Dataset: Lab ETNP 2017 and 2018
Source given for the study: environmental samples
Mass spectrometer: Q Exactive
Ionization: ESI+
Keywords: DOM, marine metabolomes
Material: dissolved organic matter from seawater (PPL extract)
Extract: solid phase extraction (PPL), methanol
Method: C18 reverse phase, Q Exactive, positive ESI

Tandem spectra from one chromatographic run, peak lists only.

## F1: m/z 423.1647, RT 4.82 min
strong (>30%): 423.1703 405.1553 341.1388 359.1495 387.1423 313.1434
medium (5-30%): 377.1611 295.1324 299.1277 369.1309

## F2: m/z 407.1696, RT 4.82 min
strong (>30%): 407.1732 389.1635 343.1552
medium (5-30%): 325.1436 297.1485 371.1507 389.1227 361.1250 343.1180 283.1330

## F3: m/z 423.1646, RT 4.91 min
strong (>30%): 423.1700 405.1554 359.1497 341.1391 387.1427 299.1281 313.1442
medium (5-30%): 267.1386 331.1544 83.0492

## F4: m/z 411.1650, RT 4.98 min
strong (>30%): 329.1388 393.1555 347.1493 411.1680 375.1448 301.1435 283.1331 287.1283 311.1283 255.1386

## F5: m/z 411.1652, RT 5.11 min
strong (>30%): 411.1694 329.1389 375.1451 347.1499 393.1547 301.1437 283.1334 287.1281 311.1280 241.1234

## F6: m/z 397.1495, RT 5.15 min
strong (>30%): 379.1356 333.1334 315.1592 361.1275 315.1227 361.1653 333.1703 287.1278 241.1231 273.1117

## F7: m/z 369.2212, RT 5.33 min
strong (>30%): 113.0597 369.2215 141.0850
medium (5-30%): 164.0820
weak (<5%): 78.0453 305.1387 287.1281 351.1446 333.1333

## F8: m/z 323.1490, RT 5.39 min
strong (>30%): 323.1511 305.1386 259.1328 277.1442 231.1378 287.1280 217.1223
medium (5-30%): 171.1169 241.1226 213.1276

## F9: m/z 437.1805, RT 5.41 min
strong (>30%): 419.1753 401.1595 355.1537 327.1595 373.1660 309.1487 313.1437 295.1328 337.1435 89.0598

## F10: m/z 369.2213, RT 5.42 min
strong (>30%): 113.0597 369.2215 141.0851
medium (5-30%): 164.0820 78.0453
weak (<5%): 305.1382 287.1279 351.1431 259.1329 333.1331

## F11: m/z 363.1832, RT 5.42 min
strong (>30%): 113.0597 363.1862 135.0474
medium (5-30%): 161.0631 345.1343 345.1726 75.0265
weak (<5%): 299.1286 317.1391 299.1652

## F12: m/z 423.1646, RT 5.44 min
strong (>30%): 423.1623 405.1511 359.1470 387.1389 341.1375
medium (5-30%): 313.1431 387.1895 341.1750 173.0957 271.1324

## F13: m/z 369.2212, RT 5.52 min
strong (>30%): 113.0597 369.2215 141.0851
medium (5-30%): 164.0818 305.1389
weak (<5%): 351.1445 333.1337 287.1283 78.0452 259.1334

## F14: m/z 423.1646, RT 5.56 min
strong (>30%): 423.1608 359.1469 405.1487 387.1392 341.1383 313.1438 377.1588
medium (5-30%): 341.1761 295.1331 359.1866

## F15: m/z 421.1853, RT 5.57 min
strong (>30%): 421.1888 403.1811 357.1701 339.1595 385.1669
medium (5-30%): 357.1326 403.1359 311.1640 375.1402 157.1015

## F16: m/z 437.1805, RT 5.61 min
strong (>30%): 355.1543 419.1725 373.1658 401.1559 327.1596 383.1472 391.1791 313.1434 145.1009 295.1327

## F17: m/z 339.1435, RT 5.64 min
strong (>30%): 339.1419 275.1278 321.1331
medium (5-30%): 293.1387 303.1227 303.1592 229.1225 257.1170 215.1073 247.1329

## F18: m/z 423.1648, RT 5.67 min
strong (>30%): 423.1593 359.1488 405.1479
medium (5-30%): 341.1387 387.1372 341.1754 313.1438 387.1877 405.1934 377.1581

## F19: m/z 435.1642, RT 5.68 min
strong (>30%): 435.1596
medium (5-30%): 417.1450 371.1453 417.1920 389.1581 371.1911 353.1766 399.1334 399.1864 325.1411

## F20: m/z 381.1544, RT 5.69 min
strong (>30%): 381.1496 271.1331 317.1387 299.1279 363.1437 345.1330 345.1703 299.1642 335.1497 363.1808

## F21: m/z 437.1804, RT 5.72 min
strong (>30%): 437.1858 419.1712 373.1644 355.1539 401.1581
medium (5-30%): 327.1598 391.1765 313.1440 309.1481 157.1013

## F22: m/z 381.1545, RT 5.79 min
strong (>30%): 381.1496 317.1384 363.1439 299.1278 345.1327 345.1706 271.1333 335.1494 317.1749 299.1642

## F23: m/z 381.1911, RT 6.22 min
strong (>30%): 345.1704 363.1811 299.1646 317.1753 363.1432 317.1389 381.1960 335.1494 243.1382 299.1283

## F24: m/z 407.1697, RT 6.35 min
strong (>30%): 407.1667 389.1555 343.1527
medium (5-30%): 371.1461 361.1642 325.1427 283.1318 343.1902 255.1376 301.1427

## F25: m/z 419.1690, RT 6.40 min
strong (>30%): 419.1663
medium (5-30%): 401.1523 355.1528 401.2046 383.1874 355.1901 373.1628 327.1575 171.1179 107.0856

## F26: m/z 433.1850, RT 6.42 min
strong (>30%): 433.1900
medium (5-30%): 415.1718 369.1695 133.1014 341.1752 323.1646 157.1013 387.1802 121.1012 397.1641

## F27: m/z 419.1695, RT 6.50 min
strong (>30%): 419.1667
medium (5-30%): 401.1526 401.2051 355.1912 355.1533 383.1885 281.1533 327.1589 357.1682 337.1794

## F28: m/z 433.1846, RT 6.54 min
strong (>30%): 433.1885
medium (5-30%): 415.1729 369.1691 309.1487 107.0857 397.1641 397.2029 119.0856 351.1968 225.1274

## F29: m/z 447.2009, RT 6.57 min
strong (>30%): 429.1883 383.1870 411.1809 337.1802 401.1969 145.1012 133.1010 107.0857 385.2019 341.1742

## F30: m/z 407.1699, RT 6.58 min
strong (>30%): 407.1660
medium (5-30%): 389.1540 168.9511 371.1874 343.1546 343.1907 389.2048 325.1422 371.1447 325.1726

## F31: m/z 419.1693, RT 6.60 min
strong (>30%): 419.1675
medium (5-30%): 401.1590 401.2047 355.1916 383.1890 327.1588 183.1168 373.1635 211.1123 309.1851

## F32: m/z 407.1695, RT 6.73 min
strong (>30%): 407.1660
medium (5-30%): 389.1522 343.1888 361.1628 389.2019 371.1890 371.1467 343.1528 315.1580 269.1531

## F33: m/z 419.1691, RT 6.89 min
strong (>30%): 419.1676
medium (5-30%): 401.2029 355.1911 401.1578 383.1875 309.1855 295.1336 107.0858 119.0857 355.1536

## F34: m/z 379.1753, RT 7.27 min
strong (>30%): 379.1721 361.1628 315.1593 297.1485 333.1703 343.1537 361.2022 269.1534
medium (5-30%): 273.1490 287.1643

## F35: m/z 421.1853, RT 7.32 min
strong (>30%): 421.1829
medium (5-30%): 403.1687 107.0855 357.2062 119.0856 357.1698 261.1100 133.1011 159.1172 339.1955

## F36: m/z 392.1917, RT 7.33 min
strong (>30%): 99.0441 149.0234
medium (5-30%): 150.0268 375.1823 357.1700 329.1756 311.1638
weak (<5%): 315.1597 202.1587 283.1688

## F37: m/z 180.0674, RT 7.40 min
strong (>30%): 105.0335
medium (5-30%): 133.0172 151.0278 95.0491 116.0019
weak (<5%): 97.9913 115.0066 106.0369

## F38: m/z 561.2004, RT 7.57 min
strong (>30%): 323.0804 197.0122 295.0855
medium (5-30%): 215.0228 313.0954 341.0908 515.1959 179.0014 277.0737 237.0435

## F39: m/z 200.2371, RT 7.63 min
strong (>30%): 200.2372 105.0335
medium (5-30%): 191.0591 116.1434 157.0516
weak (<5%): 189.0434 173.0484 166.0569 197.0119 133.0171

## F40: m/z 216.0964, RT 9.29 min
strong (>30%): 165.0492 174.0545 193.0174 211.0280
medium (5-30%): 193.0804 175.1118 156.0439 210.9919 123.0118
weak (<5%): 202.0856

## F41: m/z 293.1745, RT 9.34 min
strong (>30%): 237.1123 209.1173 293.1730
medium (5-30%): 181.0496 191.1067 153.0548 219.1019 275.2009 275.1644 163.1117

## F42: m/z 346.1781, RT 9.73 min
strong (>30%): 199.0157 157.0052 217.0264
medium (5-30%): 155.0258 213.0677 255.0782 135.0804 346.1732 179.0703 137.0597

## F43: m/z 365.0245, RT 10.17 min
strong (>30%): 238.1201 220.1096 205.0860
medium (5-30%): 192.1145 177.0910 223.0967
weak (<5%): 123.0804 137.0961 101.0233 138.1040

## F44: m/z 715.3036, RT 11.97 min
strong (>30%): 715.3047 587.3934
medium (5-30%): 381.2263 434.2872 371.1614 313.2391 372.1672 333.1277 314.2419

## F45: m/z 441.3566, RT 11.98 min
strong (>30%): 441.3512 373.1624
medium (5-30%): 385.2374 123.0422 109.1012 399.1241 203.1262 170.0975 77.9709

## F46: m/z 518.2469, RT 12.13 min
strong (>30%): 376.3188 390.3344
medium (5-30%): 336.3258 368.3519
weak (<5%): 83.0855

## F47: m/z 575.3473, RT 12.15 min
strong (>30%): 575.3450 371.1631
medium (5-30%): 238.2165 439.1501
weak (<5%): 95.0847 81.0699 466.3607 163.0750 231.0100

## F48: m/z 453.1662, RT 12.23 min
strong (>30%): 385.1787
medium (5-30%): 371.1630

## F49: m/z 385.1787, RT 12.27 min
strong (>30%): 385.1791
medium (5-30%): 324.3261
weak (<5%): 123.0420 271.8377 83.1052

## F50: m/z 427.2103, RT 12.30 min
strong (>30%): 427.2101 386.1819
medium (5-30%): 142.9388 385.1786
weak (<5%): 347.2539 324.3252 303.8332 81.0702

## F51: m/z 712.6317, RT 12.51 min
strong (>30%): 712.6340
medium (5-30%): 375.2989 513.4390
weak (<5%): 661.2620 520.6727 215.7602 464.0002 406.7814 161.1882 213.8852

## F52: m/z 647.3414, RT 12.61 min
strong (>30%): 647.3409
medium (5-30%): 527.3917
weak (<5%): 385.1795 362.3145 438.4998 211.0245

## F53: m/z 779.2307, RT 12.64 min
strong (>30%): 91.0574 299.0614 356.0716 357.0690 301.0597 167.0558 355.0697 360.0287 300.0596
medium (5-30%): 361.0255

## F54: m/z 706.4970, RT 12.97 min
strong (>30%): 495.2663 439.2035 551.3289 607.3923 663.4551
medium (5-30%): 383.1412 327.0779 142.1593
weak (<5%): 542.5395 557.1636

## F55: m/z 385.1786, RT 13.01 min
strong (>30%): 385.1791
medium (5-30%): 324.3271
weak (<5%): 137.0574 123.9372 123.0419 240.1401 97.9547 89.0413 105.0329 89.0277

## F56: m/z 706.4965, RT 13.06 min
strong (>30%): 495.2665 439.2041 607.3919 551.3292 663.4539 383.1414
medium (5-30%): 327.0798
weak (<5%): 551.2485 142.1593 551.4149

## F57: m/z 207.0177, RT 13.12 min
strong (>30%): 115.9642 133.9748
medium (5-30%): 184.0017 156.9908 165.9911 116.9720

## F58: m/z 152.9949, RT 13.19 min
strong (>30%): 89.0020 111.9684 98.0073 112.0180 129.9790 100.0144 117.9596
medium (5-30%): 135.9702 88.9525 88.0044

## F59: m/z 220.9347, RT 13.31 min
strong (>30%): 90.9767
medium (5-30%): 161.0962 165.0545 137.0595 179.1067 175.1121 193.1218
weak (<5%): 203.1062 133.1015 147.1165

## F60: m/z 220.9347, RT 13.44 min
strong (>30%): 90.9767
medium (5-30%): 165.0548 161.0962 179.1065 137.0598 175.1122 203.1060
weak (<5%): 193.1226 133.1007 151.1115
